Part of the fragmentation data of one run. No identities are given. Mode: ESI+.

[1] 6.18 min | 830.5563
strong (>30%): 227.200 830.547
medium (5-30%): 228.204 813.518 814.526
weak (<5%): 95.087 99.043 109.103 117.068 121.064 129.060 131.070 133.087 137.063 175.134 177.114 196.984 211.154 213.114 253.169 256.250 257.263 291.212 340.206 347.109 373.206 421.314 469.358 487.226 487.364 576.377 706.423 747.467 815.518 826.530 828.461

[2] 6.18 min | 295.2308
strong (>30%): 277.216
medium (5-30%): 91.055 93.070 95.051 107.087 113.095 119.087 121.101 123.118 133.103 135.115 137.133 147.120 149.135 151.113 161.134 162.133 163.149 172.120 175.149 177.162 179.145 185.135 189.134 207.137 231.213 235.167 241.196 249.222 250.223 257.250 278.219
weak (<5%): 105.070 152.122 190.135 259.206

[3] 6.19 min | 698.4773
strong (>30%): 227.202 681.440 698.469
medium (5-30%): 163.075 177.119 228.206 343.164 399.187 407.364 682.446
weak (<5%): 95.091 109.068 127.960 143.105 235.160 265.184 283.256 292.852 305.155 317.010 334.262 339.198 363.215 371.219 382.283 493.314 516.398 575.394 591.660 637.429 680.378 683.432 686.470 691.307 692.902 696.560

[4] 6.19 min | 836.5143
strong (>30%): 836.506
medium (5-30%): 227.200 228.201 324.323 570.607 635.330 815.541 832.544
weak (<5%): 99.042 109.061 117.068 194.109 205.145 217.116 229.094 230.207 269.941 284.332 369.386 385.371 407.369 448.228 460.325 462.319 471.357 506.839 557.668 570.284 570.773 691.438 721.761 816.544 833.491 833.554 834.476 834.541

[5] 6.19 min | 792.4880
strong (>30%): 792.480
medium (5-30%): 133.089 228.207 359.730 463.153 591.298 788.527 789.527 789.791 790.517
weak (<5%): 127.111 135.117 188.111 189.117 210.026 213.095 221.138 227.196 229.199 230.208 255.231 267.172 277.020 281.135 294.143 304.291 323.189 337.216 357.291 369.222 443.178 455.997 521.249 540.280 644.814 775.469

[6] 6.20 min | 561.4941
strong (>30%): 561.487
medium (5-30%): 95.086 107.087 109.103 123.115 133.105 142.099 155.105 157.098 177.113 179.102 207.106 213.119 227.201 228.206 231.180 233.155 240.137 257.174 263.245 270.000 279.185 292.216 303.154 307.264 319.774 321.279 343.304 370.232 412.211 446.256 448.758 543.475 552.838 559.321 559.670

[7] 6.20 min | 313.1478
strong (>30%): 91.054 149.024
medium (5-30%): 92.058 149.062 150.026 205.087 263.236 310.347 311.351
weak (<5%): 97.100 105.071 121.031 123.116 135.046 150.061 151.033 155.100 167.033 169.160 171.029 179.145 193.157 197.190 219.214 225.096 245.228 255.007 279.152 279.233 281.142 294.211 294.242 295.165 295.233 296.226 311.192

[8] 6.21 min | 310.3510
strong (>30%): 91.055 149.024
medium (5-30%): 101.950 121.030 128.061 150.028 165.168 167.041 177.085 277.225 278.206 293.114
weak (<5%): 205.081

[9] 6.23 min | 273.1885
strong (>30%): 197.132 255.174 273.186
medium (5-30%): 102.050 105.071 107.085 109.097 128.064 129.072 137.094 142.077 155.083 157.102 158.076 158.108 166.125 167.087 181.100 182.110 197.103 207.123 209.102 210.104 211.151 212.156 215.110 215.178 217.161 225.129 226.130 239.039 257.183
weak (<5%): 95.086 115.057 131.084 219.114

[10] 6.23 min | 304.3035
strong (>30%): 304.299
medium (5-30%): 113.060 151.103 302.146
weak (<5%): 105.073 189.122 209.053 261.043 285.242 286.235 287.171

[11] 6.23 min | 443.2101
strong (>30%): 443.204
medium (5-30%): 107.085 109.105 123.071 142.937 170.123 173.183 175.112 177.109 177.165 189.167 195.125 201.152 225.168 227.199 249.127 258.240 339.242 341.266 343.274 363.251 363.310 364.320 372.799 377.217 381.157 425.346 428.321 429.301 441.307
weak (<5%): 407.295

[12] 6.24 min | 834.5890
strong (>30%): 227.200 324.327 369.383
medium (5-30%): 109.100 133.088 228.204 255.235 313.090 325.329 337.200 341.266 342.269 353.229 370.390 385.295 403.313 418.274 421.220 487.220 817.550 818.556 831.559 832.568
weak (<5%): 125.098 135.115 145.101 175.096 177.115 275.160 278.149 310.215 371.392 441.280 639.351 753.918 788.428

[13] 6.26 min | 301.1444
strong (>30%): 301.143
medium (5-30%): 169.123 258.249 299.065
weak (<5%): 98.065 107.083 111.120 113.057 116.048 119.083 132.006 134.107 135.082 143.103 149.128 151.145 155.146 157.160 189.161 216.983 221.099 222.987 224.071 224.212 237.213 241.214 245.073 245.219 256.186 257.270 264.207 277.159 281.045 281.246 283.176 284.026

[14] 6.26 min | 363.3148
strong (>30%): 95.087 99.117 105.033 106.037 109.097 116.988 119.085 123.043 125.060 127.121 130.081 133.086 151.100 163.078 163.148 164.081 175.159 185.087 191.190 195.125 196.134 221.153 223.096 227.204 233.152 238.170 239.239 250.091 253.150 276.160 324.323 343.230 345.322 347.246 349.294 363.316

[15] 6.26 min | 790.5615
strong (>30%): 227.201
medium (5-30%): 111.118 133.064 133.087 163.148 184.077 189.046 192.010 226.151 228.205 255.232 271.079 272.236 291.119 331.216 333.201 346.176 369.398 375.206 375.237 398.145 402.269 419.276 447.340 465.258 481.212 481.268 527.390 555.778 562.388 710.385 773.532 774.521 787.528 788.563
weak (<5%): 186.113

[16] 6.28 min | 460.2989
strong (>30%): 363.310
medium (5-30%): 133.085 195.122 257.247 364.314 365.316 380.345 381.337
weak (<5%): 107.087 119.051 147.112 151.100 177.113 178.116 196.128 203.182 214.166 221.185 222.055 282.012 301.276 315.172 318.176 333.256 342.191 363.226 363.409 368.722 371.258 409.177 414.264 433.199 444.292 457.229 458.267 458.335

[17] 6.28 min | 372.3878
strong (>30%): 369.384 370.387
medium (5-30%): 324.326 325.328 372.384
weak (<5%): 109.103 326.332

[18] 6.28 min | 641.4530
strong (>30%): 157.123 227.202 365.136
medium (5-30%): 107.048 111.120 133.086 135.045 161.096 196.209 207.120 215.167 221.138 228.204 237.128 253.131 254.059 255.232 275.193 295.234 297.237 312.221 313.273 317.177 319.227 327.163 328.295 366.142 389.810 482.660 518.353 524.268 621.405 623.388 624.406 638.519 641.452

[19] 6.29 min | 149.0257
strong (>30%): 149.024
medium (5-30%): 121.030
weak (<5%): 93.035 95.911 105.034 119.083 122.034 128.972 129.031 132.004 133.851 147.066

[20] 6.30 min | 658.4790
strong (>30%): 227.200 658.473
medium (5-30%): 95.087 107.046 137.061 157.121 162.098 166.004 193.121 197.112 217.123 228.204 228.257 229.205 255.234 319.225 337.239 365.134 383.201 384.212 403.286 414.223 488.843 553.423 556.654 556.978 609.424 640.483 641.447 642.440 655.933 656.489 656.974
weak (<5%): 147.047 237.158 355.290

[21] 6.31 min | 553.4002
strong (>30%): 227.200
medium (5-30%): 99.044 107.085 109.101 124.084 131.084 133.088 143.106 145.108 156.095 168.110 173.155 177.133 191.154 228.206 231.196 233.082 243.161 250.223 251.186 255.232 265.064 271.236 283.169 290.241 297.168 301.152 367.269 403.306 481.220 535.330 539.417 540.417 545.911 546.906 547.424

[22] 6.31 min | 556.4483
strong (>30%): 143.106 173.152 177.108 227.127 227.199 228.204 231.196 289.238 291.216 371.239 415.233 539.410 540.413 541.331
medium (5-30%): 91.055 93.070 107.085 109.099 115.112 135.046 135.083 147.115 153.092 208.134 219.142 232.205 243.154 255.232 257.254 385.290 397.228 460.795 521.041 526.296 541.421 542.343

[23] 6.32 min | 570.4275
strong (>30%): 133.086 227.202 228.203 553.394
medium (5-30%): 113.063 125.093 127.105 129.101 133.059 135.048 146.094 166.089 177.114 191.137 191.168 214.125 255.229 271.230 272.236 283.115 298.682 299.190 309.190 309.276 353.253 362.193 393.207 407.285 413.229 516.359 538.392 554.399 557.340 559.878 560.791 568.424

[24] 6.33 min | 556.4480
strong (>30%): 115.113 173.156 231.198 397.222 539.415 540.419 556.442
medium (5-30%): 117.090 123.046 133.086 174.155 175.133 177.118 209.155 211.170 221.139 227.130 239.153 243.162 251.185 255.234 261.110 289.237 291.213 313.153 329.770 367.260 367.792 369.223 371.241 415.232 416.241 537.339 541.337 541.417 554.427

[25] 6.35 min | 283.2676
strong (>30%): 95.088 101.058 101.094 121.102 123.113 125.098 129.087 135.117 137.096 137.133 151.115 155.108 155.147 160.052 168.098 183.091 183.142 187.148 187.938 192.147 207.097 210.158 217.197 219.211 227.183 229.114 229.180 229.211 247.182 247.241 248.252 256.161 263.235 264.236 265.256 267.225

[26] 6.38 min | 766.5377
strong (>30%): 766.531
medium (5-30%): 105.066 109.067 113.054 119.090 127.147 147.081 177.111 247.206 265.164 281.175 283.259 375.426 397.247 469.271 749.514 750.513
weak (<5%): 117.068 221.141 225.025 254.915 261.036 340.136 349.201 371.212 375.260 379.280 421.175 441.238 463.295 504.139 554.344 579.335 634.371 737.155 759.206

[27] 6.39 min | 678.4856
strong (>30%): 133.086 175.096 177.113 337.102 365.134 379.153 661.452 662.450 663.457
medium (5-30%): 97.067 113.137 124.090 125.093 125.136 137.061 144.127 146.079 173.115 199.121 255.236 264.139 291.146 317.254 320.228 322.346 348.195 366.144 380.155 381.265 383.189 405.742 440.241 449.238 513.336 597.303 675.412

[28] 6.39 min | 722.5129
strong (>30%): 722.504
medium (5-30%): 145.108 177.113 247.210 335.254 365.134 379.156 458.774 641.348 705.476 720.952
weak (<5%): 105.073 139.077 155.068 161.097 171.138 248.209 254.146 255.166 302.272 307.267 322.157 337.096 337.121 339.208 355.219 357.242 367.147 367.224 421.331 467.356 529.374 591.279 661.444 706.482 719.493

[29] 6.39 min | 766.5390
strong (>30%): 766.529
medium (5-30%): 91.054 95.089 102.072 115.074 120.086 133.087 139.077 145.110 177.159 178.140 195.113 199.099 221.138 223.090 235.822 246.114 247.206 254.151 265.167 279.238 283.259 293.196 327.291 335.200 410.787 415.233 470.325 479.281 579.857 588.381 618.251 659.375 749.500 750.503 764.409

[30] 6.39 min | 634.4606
strong (>30%): 337.104 617.429 634.452
medium (5-30%): 142.937 143.102 147.084 147.116 155.105 159.077 165.085 177.115 185.133 193.080 199.096 211.128 213.111 227.135 227.201 231.891 255.144 285.153 288.051 289.261 295.689 302.304 309.197 317.173 319.224 338.111 339.160 353.200 431.301 447.260 464.310 491.279 618.425

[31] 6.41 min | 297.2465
strong (>30%): 153.128 261.222 279.232
medium (5-30%): 95.085 109.102 121.102 123.117 125.136 135.116 137.137 141.124 147.115 149.093 149.134 153.091 154.132 155.106 161.097 162.099 163.111 165.131 165.163 169.159 181.125 183.139 195.137 233.227 234.231 243.211 244.219 251.237 252.240 257.247 262.226 280.235 281.237

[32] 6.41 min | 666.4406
strong (>30%): 184.073 666.434
medium (5-30%): 125.000 133.085 185.077 255.232 663.457 664.467
weak (<5%): 98.982 101.060 104.109 155.105 161.989 168.106 173.134 191.146 221.138 251.111 252.218 263.200 281.249 283.078 309.281 324.190 327.208 365.131 370.917 371.248 405.205 569.363 580.303 649.452 663.513 663.808 663.928 663.960

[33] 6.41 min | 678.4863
strong (>30%): 661.451 678.476
medium (5-30%): 121.065 177.112 221.133 247.202 309.193 338.115 365.139 379.157 662.455
weak (<5%): 98.071 104.061 125.133 135.039 163.115 165.050 183.131 278.690 291.197 291.231 297.247 366.147 367.136 391.244 461.316 507.300 553.872 578.991 639.434 643.286 657.436 659.058 663.447 670.371 675.481

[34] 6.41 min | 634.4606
strong (>30%): 617.425 634.452
medium (5-30%): 121.067 133.084 135.125 145.107 247.205 255.236 265.165 269.246 283.177 291.234 319.221 323.245 337.103 337.236 375.869 618.428
weak (<5%): 105.062 131.071 132.092 147.085 168.109 177.109 222.133 255.093 292.236 295.266 327.201 333.695 387.216 488.276 491.444 539.333 619.421 627.370

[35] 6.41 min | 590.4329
strong (>30%): 573.402 574.397 590.427
medium (5-30%): 124.081 127.071 131.087 132.096 139.013 146.075 171.117 177.113 195.108 199.121 209.116 221.138 230.150 247.215 255.163 265.153 279.232 291.229 301.161 309.192 311.200 319.223 328.165 335.260 354.792 365.142 377.011 380.163 387.189 447.260 570.431 575.408 588.379

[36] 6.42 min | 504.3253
strong (>30%): 407.337
medium (5-30%): 408.339 424.363 425.368 485.348 502.373
weak (<5%): 90.049 101.064 123.116 124.990 133.086 143.067 159.062 166.097 177.112 177.167 182.132 211.142 239.151 240.239 243.150 248.208 261.184 283.242 295.700 319.223 359.205 360.210 363.189 392.748 409.346 410.336 466.347 486.354 487.360 501.287

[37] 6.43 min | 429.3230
strong (>30%): 429.318
medium (5-30%): 324.327 325.328 427.392
weak (<5%): 92.032 103.055 111.045 113.963 130.063 133.085 166.089 169.108 177.111 201.121 203.185 215.177 227.132 239.085 240.230 253.201 253.255 289.203 296.253 326.335 338.287 340.217 393.260 401.183 407.140 413.297 424.227 427.202 427.298 427.361

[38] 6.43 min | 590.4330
strong (>30%): 573.399 590.425
medium (5-30%): 91.054 119.087 121.067 131.089 132.097 133.086 135.082 177.112 210.127 221.138 247.201 275.127 283.172 291.230 303.678 316.207 335.257 347.168 365.131 419.366 424.304 447.258 448.258 529.368 566.828 574.400 575.403 587.379 588.372
weak (<5%): 155.068 155.105 266.127 267.250 423.308

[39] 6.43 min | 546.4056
strong (>30%): 529.375 546.399
medium (5-30%): 91.058 110.969 121.065 128.995 129.990 137.056 147.081 175.100 186.113 211.138 225.108 231.147 241.093 248.205 278.737 281.252 291.231 329.203 335.251 344.228 357.246 403.234 413.249 421.759 465.266 467.323 469.286 498.202 507.369 528.359 530.374 531.375 543.212 544.222

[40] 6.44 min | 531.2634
strong (>30%): 529.352 531.257
medium (5-30%): 99.046 134.089 136.087 142.094 149.062 151.034 178.119 215.137 223.153 228.140 235.127 239.199 245.139 276.164 291.228 292.236 296.233 321.198 359.202 360.210 387.243 397.256 403.230 414.258 421.229 448.283 449.302 451.300 452.398 501.362 513.345 528.871 529.626 529.708

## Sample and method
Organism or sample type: Homo sapiens
MS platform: maXis
Material: skin swab
Study: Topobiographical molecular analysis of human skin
